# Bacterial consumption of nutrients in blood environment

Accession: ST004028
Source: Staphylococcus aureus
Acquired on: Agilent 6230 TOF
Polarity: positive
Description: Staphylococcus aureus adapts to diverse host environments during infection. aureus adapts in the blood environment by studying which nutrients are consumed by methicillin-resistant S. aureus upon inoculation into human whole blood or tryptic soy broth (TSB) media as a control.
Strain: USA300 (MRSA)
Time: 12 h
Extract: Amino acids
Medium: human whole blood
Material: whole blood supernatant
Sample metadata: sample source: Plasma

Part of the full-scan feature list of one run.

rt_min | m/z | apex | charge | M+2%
1.14 | 369.356 | 1.4e5 | 1 | -
1.14 | 228.199 | 1.3e5 | - | -
1.14 | 471.110 | 1.1e5 | 1 | -
1.14 | 425.144 | 1.1e5 | - | -
1.14 | 435.256 | 6.5e4 | - | -
1.14 | 387.190 | 6.3e4 | - | -
1.14 | 432.243 | 6.3e4 | - | -
1.14 | 329.235 | 6.2e4 | - | -
1.14 | 336.327 | 6.0e4 | - | -
1.14 | 355.284 | 5.0e4 | - | -
1.14 | 349.265 | 3.8e4 | - | -
1.16 | 404.208 | 2.1e5 | - | -
1.16 | 584.266 | 1.7e5 | - | -
1.16 | 208.101 | 7.1e4 | - | -
1.16 | 206.087 | 7.0e4 | - | -
1.16 | 183.151 | 6.9e4 | - | -
1.16 | 357.281 | 6.8e4 | - | -
1.16 | 417.045 | 6.2e4 | 1 | -
1.16 | 307.252 | 4.9e4 | - | -
1.16 | 327.244 | 3.8e4 | - | -
1.17 | 286.148 | 3.4e5 | - | -
1.17 | 450.326 | 2.3e5 | 1 | -
1.17 | 593.337 | 1.9e5 | 1 | -
1.17 | 317.139 | 1.9e5 | - | -
1.17 | 432.312 | 8.8e4 | - | -
1.17 | 260.042 | 8.0e4 | - | -
1.17 | 516.335 | 7.1e4 | - | -
1.17 | 472.309 | 6.1e4 | - | -
1.17 | 278.224 | 4.2e4 | - | -
1.17 | 532.390 | 4.1e4 | - | -
1.19 | 595.352 | 1.7e5 | 1 | -
1.19 | 339.122 | 1.6e5 | - | -
1.19 | 415.047 | 9.6e4 | - | -
1.19 | 371.244 | 8.0e4 | - | -
1.19 | 229.140 | 7.9e4 | - | -
1.19 | 473.108 | 7.6e4 | 1 | 17
1.19 | 415.301 | 7.2e4 | - | -
1.19 | 355.101 | 6.9e4 | - | -
1.19 | 192.071 | 5.2e4 | - | -
1.19 | 406.208 | 3.9e4 | - | -
1.19 | 617.333 | 3.8e4 | 1 | -
1.21 | 122.094 | 8.3e5 | 1 | -
1.21 | 97.005 | 1.2e5 | - | -
1.22 | 516.248 | 2.6e5 | 1 | 10
1.22 | 178.126 | 8.7e4 | - | -
1.22 | 148.130 | 7.9e4 | - | -
1.24 | 792.606 | 1.4e5 | 1 | 16
1.24 | 186.062 | 6.3e4 | - | -
1.24 | 144.983 | 3.8e4 | - | -
1.26 | 174.116 | 6.6e4 | - | -
1.26 | 173.085 | 6.1e4 | - | -
1.26 | 127.112 | 6.0e4 | - | -
1.26 | 278.215 | 4.4e4 | - | -
1.26 | 664.331 | 3.8e4 | - | -
1.27 | 440.135 | 2.9e5 | 1 | -
1.27 | 152.072 | 1.4e5 | - | -
1.27 | 456.109 | 1.3e5 | 1 | -
1.27 | 418.155 | 1.2e5 | - | -
1.27 | 183.083 | 8.9e4 | - | -
1.27 | 145.123 | 8.2e4 | - | -
1.27 | 538.359 | 4.4e4 | - | -
1.29 | 160.098 | 6.8e4 | - | -
1.29 | 399.130 | 5.9e4 | - | -
1.29 | 175.112 | 4.7e4 | - | -
1.29 | 592.268 | 4.5e4 | - | -
1.31 | 287.105 | 3.5e5 | 1 | -
1.31 | 303.079 | 1.7e5 | 1 | 11
1.31 | 265.123 | 1.5e5 | - | -
1.31 | 394.271 | 7.2e4 | - | -
1.31 | 385.223 | 5.8e4 | 1 | -
1.31 | 328.128 | 5.5e4 | - | -
1.31 | 109.101 | 5.2e4 | - | -
1.31 | 589.337 | 3.7e4 | - | -
1.32 | 220.121 | 3.1e5 | 1 | -
1.32 | 467.179 | 1.9e5 | 1 | 7
1.32 | 187.171 | 1.1e5 | - | -
1.32 | 132.066 | 1.1e5 | - | -
1.32 | 483.154 | 8.9e4 | 1 | -
1.32 | 537.397 | 7.1e4 | - | -
1.32 | 113.097 | 5.9e4 | - | -
1.32 | 445.198 | 5.7e4 | - | -
1.32 | 177.054 | 5.6e4 | - | -
1.32 | 242.104 | 4.9e4 | - | -
1.32 | 55.053 | 4.2e4 | - | -
1.34 | 111.117 | 7.4e5 | 1 | -
1.34 | 170.156 | 2.0e5 | - | -
1.34 | 69.070 | 1.0e5 | - | -
1.34 | 366.064 | 6.6e4 | - | -
1.34 | 409.195 | 5.7e4 | - | -
1.34 | 243.139 | 4.1e4 | - | -
1.34 | 350.093 | 3.9e4 | - | -
1.36 | 342.208 | 4.2e4 | - | -
1.37 | 130.051 | 1.3e6 | 1 | -
1.37 | 188.094 | 7.6e5 | 1 | -
1.37 | 171.079 | 3.2e5 | - | -
1.37 | 245.132 | 9.8e4 | - | -
1.37 | 190.109 | 7.6e4 | - | -
1.37 | 84.045 | 4.8e4 | - | -
1.37 | 110.097 | 4.6e4 | - | -
1.39 | 295.291 | 3.7e5 | 1 | 36
